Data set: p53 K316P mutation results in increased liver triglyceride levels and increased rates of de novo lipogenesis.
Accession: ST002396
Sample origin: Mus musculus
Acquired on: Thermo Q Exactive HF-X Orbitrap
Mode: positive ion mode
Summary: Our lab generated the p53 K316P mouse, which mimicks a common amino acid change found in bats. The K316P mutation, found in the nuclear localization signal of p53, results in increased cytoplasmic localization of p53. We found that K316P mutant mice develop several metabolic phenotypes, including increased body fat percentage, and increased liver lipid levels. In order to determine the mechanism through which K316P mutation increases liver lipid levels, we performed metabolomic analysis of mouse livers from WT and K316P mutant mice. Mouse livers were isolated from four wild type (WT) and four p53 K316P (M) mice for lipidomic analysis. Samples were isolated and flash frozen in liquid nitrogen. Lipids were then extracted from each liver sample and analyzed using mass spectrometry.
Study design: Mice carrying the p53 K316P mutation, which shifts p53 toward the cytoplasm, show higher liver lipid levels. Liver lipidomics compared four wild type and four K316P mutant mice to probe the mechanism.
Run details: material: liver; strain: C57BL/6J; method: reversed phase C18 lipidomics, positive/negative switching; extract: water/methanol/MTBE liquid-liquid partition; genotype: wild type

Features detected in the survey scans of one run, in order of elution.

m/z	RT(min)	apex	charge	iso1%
316.2246	1.79	1.4e7	1	21
294.2426	1.79	8.8e6	1	22
277.2162	1.79	8.3e6	1	19
265.2161	1.79	1.2e6	1	21
249.2212	1.79	1.1e6	-	-
332.1986	1.79	1.0e6	1	23
266.2478	1.79	9.3e5	-	-
447.3193	1.79	6.6e5	-	-
231.2106	1.79	4.6e5	-	-
283.2459	1.79	4.5e5	-	-
432.3472	1.79	4.1e5	-	-
304.2245	1.81	3.2e6	-	-
230.2478	1.81	1.5e6	-	-
370.2950	1.81	1.1e6	1	27
300.2509	1.81	6.5e5	-	-
366.2616	1.81	4.4e5	-	-
304.2994	1.83	5.0e5	-	-
270.2426	1.85	1.0e6	1	21
611.4747	1.85	3.9e5	-	-
282.2426	1.87	2.0e6	-	-
305.2284	1.87	6.3e5	-	-
317.2119	1.89	6.2e5	-	-
461.3349	1.92	1.3e6	1	35
364.2457	1.92	1.1e6	1	21
616.1765	1.92	6.1e5	1	43
428.3885	1.92	5.8e5	-	-
481.4001	1.92	5.2e5	1	49
545.3926	1.92	4.6e5	-	-
304.2820	1.94	1.7e6	1	26
396.3108	1.94	1.1e6	1	27
617.5198	1.94	9.4e5	1	42
336.2300	1.96	3.0e6	1	19
560.5231	1.96	7.5e5	-	-
223.1691	1.96	4.3e5	-	-
238.2165	1.96	4.2e5	-	-
263.2369	1.98	1.7e7	1	23
245.2263	1.98	8.3e6	1	19
508.3609	1.98	1.0e6	-	-
531.3770	1.98	8.1e5	-	-
219.2107	1.98	7.0e5	-	-
286.2715	1.98	5.7e5	-	-
218.6928	1.98	5.1e5	-	-
212.2008	1.98	4.8e5	-	-
334.2141	2.00	9.7e6	1	21
468.3683	2.00	2.0e6	1	37
209.1536	2.00	5.6e5	-	-
487.3507	2.00	5.2e5	1	50
302.2665	2.02	9.2e6	-	-
615.5072	2.02	2.8e6	1	43
297.2423	2.02	2.2e6	-	-
398.3822	2.02	1.1e6	-	-
597.5181	2.02	5.5e5	-	-
369.3476	2.02	5.3e5	-	-
341.3164	2.02	5.1e5	-	-
251.2369	2.04	1.5e7	-	-
613.4915	2.04	6.4e6	-	-
542.3241	2.04	1.2e6	1	38
301.2654	2.04	8.5e5	-	-
593.5253	2.04	8.0e5	-	-
298.3467	2.04	4.6e5	-	-
459.3555	2.04	4.5e5	-	-
339.2893	2.06	4.3e6	-	-
384.3663	2.06	7.5e5	-	-
284.2582	2.06	4.3e5	-	-
218.6972	2.08	5.5e5	-	-
397.3788	2.11	3.4e6	-	-
340.2945	2.11	1.8e6	-	-
303.2698	2.11	1.7e6	1	14
422.3266	2.11	9.4e5	1	31
482.3842	2.11	5.6e5	-	-
224.2008	2.11	4.8e5	-	-
383.3631	2.13	3.0e6	-	-
614.4950	2.13	2.5e6	-	-
559.5197	2.13	1.8e6	-	-
361.2732	2.13	9.4e5	1	21
262.2528	2.13	6.3e5	-	-
395.3633	2.13	6.3e5	-	-
344.2561	2.13	5.1e5	-	-
354.3113	2.13	4.4e5	-	-
298.2457	2.13	4.2e5	-	-
591.5097	2.15	1.1e6	1	48
252.2401	2.16	2.9e6	-	-
261.2213	2.19	1.3e7	1	19
233.2264	2.19	6.7e6	1	18
243.2107	2.19	3.6e6	1	20
518.3243	2.19	3.1e6	1	31
430.4043	2.19	1.2e6	1	32
355.3319	2.19	8.7e5	1	25
399.2507	2.21	7.2e5	-	-
372.3110	2.23	2.2e6	1	24
446.3991	2.27	5.8e5	1	39
294.2792	2.27	3.8e5	-	-
475.3507	2.32	3.6e6	1	31
590.3220	2.32	1.6e6	1	29
332.2560	2.32	1.1e6	-	-
898.6099	2.32	5.2e5	1	38
491.3252	2.34	7.7e5	1	37
398.3266	2.36	5.5e6	1	25
854.5844	2.36	9.1e5	1	44
491.3732	2.36	5.1e5	-	-
218.6977	2.36	4.0e5	-	-
810.5580	2.39	1.4e6	1	48
468.3087	2.39	1.3e6	1	22
310.2739	2.39	6.2e5	-	-
356.2327	2.41	1.8e6	1	19
334.2507	2.41	9.1e5	1	27
316.2401	2.41	7.6e5	-	-
258.2793	2.41	5.0e5	-	-
416.3372	2.41	4.1e5	-	-
448.3421	2.43	2.5e6	1	33
766.5312	2.43	2.3e6	1	47
322.2720	2.43	1.0e6	1	21
299.2581	2.43	9.2e5	1	16
603.4720	2.43	5.5e5	1	34
554.4894	2.43	4.2e5	-	-
526.2932	2.45	1.7e6	1	37
341.3052	2.45	1.2e6	-	-
253.2525	2.45	1.2e6	1	20
385.2736	2.45	1.0e6	1	35
298.2740	2.48	8.1e6	1	21
566.3219	2.48	3.8e6	1	39
722.5056	2.48	2.4e6	1	48
505.3405	2.48	1.9e6	1	29
403.2328	2.48	8.7e5	1	26
226.2165	2.48	7.8e5	-	-
342.3107	2.48	6.1e5	1	22
507.2480	2.48	5.8e5	-	-
489.3665	2.50	1.0e7	1	31
425.2145	2.50	7.5e6	1	25
348.2874	2.50	1.4e6	-	-
281.2477	2.50	1.2e6	1	23
441.1887	2.50	1.1e6	1	28
339.3007	2.50	8.4e5	1	21
582.2954	2.50	8.1e5	1	31
308.2947	2.50	7.2e5	1	25
526.3290	2.50	7.0e5	1	39
661.4789	2.50	6.6e5	-	-
334.2714	2.50	5.9e5	-	-
526.4323	2.50	4.7e5	-	-
636.4613	2.50	4.1e5	-	-
516.3068	2.50	3.9e5	1	37
494.3243	2.52	9.6e6	1	29
678.4789	2.52	3.0e6	1	56
568.5051	2.52	4.8e5	1	33
385.3788	2.52	4.5e5	-	-
605.4879	2.52	4.4e5	-	-
650.4957	2.52	4.2e5	1	42
502.3290	2.54	1.3e6	1	27
558.2959	2.54	1.2e6	1	33
442.3683	2.54	8.3e5	1	29
302.2455	2.54	4.1e5	-	-
424.3421	2.57	1.1e7	1	26
542.3221	2.57	5.9e6	1	27
634.4527	2.57	3.3e6	1	49
590.4264	2.57	3.0e6	-	-
570.3563	2.57	1.6e6	1	41
324.2897	2.57	1.2e6	-	-
442.3526	2.57	7.9e5	1	32
483.2488	2.57	7.0e5	1	31
399.3946	2.59	4.9e5	-	-
502.2932	2.61	1.6e6	1	27
361.2737	2.61	1.1e6	1	27
591.4302	2.63	1.1e6	-	-
546.3999	2.66	2.3e6	1	37
307.2631	2.66	8.8e5	1	23
346.2717	2.68	2.7e6	1	21
504.3857	2.68	7.1e5	-	-
529.3738	2.68	3.8e5	-	-
337.2737	2.72	6.8e5	1	25
478.2933	2.72	4.6e5	-	-
502.3739	2.74	1.5e6	-	-
485.3474	2.74	4.0e5	1	41
503.3820	2.78	2.4e6	-	-
458.3479	2.80	6.7e5	1	32
519.3566	2.80	4.2e5	-	-
450.3582	2.82	9.3e5	1	38
546.3562	2.87	6.9e6	1	31
482.3247	2.87	1.2e6	1	25
419.2771	2.87	4.6e5	-	-
282.2792	2.89	3.4e6	1	20
300.2899	2.89	3.9e5	1	17
284.3314	2.95	1.5e6	1	22
278.2481	3.01	2.5e6	1	18
261.2215	3.01	1.3e6	1	20
508.3407	3.01	4.4e5	1	35
365.1939	3.07	5.9e5	1	23
531.2752	3.09	4.5e5	1	40
400.3424	3.15	1.5e7	1	26
517.3984	3.17	1.2e6	1	31
645.4832	3.19	8.5e5	-	-
572.3717	3.19	7.3e5	1	17
476.3731	3.19	6.1e5	-	-
302.3054	3.19	4.3e5	-	-
377.3223	3.19	3.9e5	-	-
627.4706	3.22	6.3e5	-	-
786.6338	3.22	4.3e5	-	-
864.5304	3.24	2.8e6	1	45
218.6959	3.24	9.3e5	-	-
649.5128	3.24	5.0e5	-	-
228.2322	3.26	1.8e7	1	17
